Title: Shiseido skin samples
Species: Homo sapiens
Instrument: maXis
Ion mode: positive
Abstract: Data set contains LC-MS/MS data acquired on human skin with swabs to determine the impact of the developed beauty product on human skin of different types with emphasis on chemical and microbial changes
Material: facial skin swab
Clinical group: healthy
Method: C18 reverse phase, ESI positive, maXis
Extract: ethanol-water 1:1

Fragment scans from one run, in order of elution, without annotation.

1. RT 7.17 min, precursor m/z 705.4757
strong, 20-100%: 705.476
weak, 0-20%: 115.077	133.085	284.269	311.297	395.154	414.275	444.233	449.228	450.275	453.299	462.255	497.284	702.461	703.466	703.545	703.726	703.891

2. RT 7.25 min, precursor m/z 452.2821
strong, 20-100%: 450.264
weak, 0-20%: 103.076	133.082	157.088	177.111	179.994	181.098	239.152	255.232	256.235	324.331	405.096	433.357	437.347	444.250	444.739	450.424	452.289

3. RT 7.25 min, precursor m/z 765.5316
strong, 20-100%: 765.538
weak, 0-20%: 140.040	266.259	291.212	339.292	383.200	406.297	437.365	450.202	450.251	468.285	540.811	668.426	705.482	706.496	721.432	749.190	763.506

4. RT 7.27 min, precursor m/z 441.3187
strong, 20-100%: 441.318
weak, 0-20%: 178.076	204.081	218.890	236.995	253.197	281.055	283.267	309.201	311.295	323.115	328.085	329.197	358.221	384.236	394.292	407.348	439.313

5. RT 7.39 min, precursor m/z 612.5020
strong, 20-100%: 255.231	595.477
weak, 0-20%: 103.075	143.101	145.120	203.167	217.177	218.187	225.093	235.189	256.227	289.233	307.254	348.278	352.785	440.910	451.366	596.498

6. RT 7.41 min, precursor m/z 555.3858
strong, 20-100%: 555.387
weak, 0-20%: 90.976	117.089	183.101	232.199	340.282	357.332	380.257	401.024	404.044	418.709	441.156	463.261	468.352	505.349	530.512	539.417	553.350

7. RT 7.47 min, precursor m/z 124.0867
strong, 20-100%: 123.089	124.087
weak, 0-20%: 123.053	123.114

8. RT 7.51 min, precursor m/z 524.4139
strong, 20-100%: 255.232	524.417
weak, 0-20%: 147.104	190.123	221.137	256.235	297.275	309.286	341.864	374.331	388.983	407.270	499.213	504.406	505.373	507.389	517.511	522.221

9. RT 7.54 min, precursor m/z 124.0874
strong, 20-100%: 124.088
weak, 0-20%: 124.038	124.115	124.440

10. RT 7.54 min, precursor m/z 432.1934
strong, 20-100%: 432.196
weak, 0-20%: 135.115	149.032	172.055	230.037	238.081	241.192	258.027	267.088	270.124	286.027	294.104	302.057	303.072	334.205	372.204	394.083	412.454

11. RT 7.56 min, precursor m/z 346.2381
strong, 20-100%: 346.235
weak, 0-20%: 143.029	269.262	275.144	291.092	291.157	294.869	306.254	310.201	310.708	311.208	328.179	331.243	342.169

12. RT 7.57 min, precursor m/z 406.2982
strong, 20-100%: 95.090	140.013	140.038	250.180	250.218	332.818
weak, 0-20%: 81.015	94.023	141.034	150.085	206.159	220.166	227.177	236.160	318.233	324.324	366.138	387.036
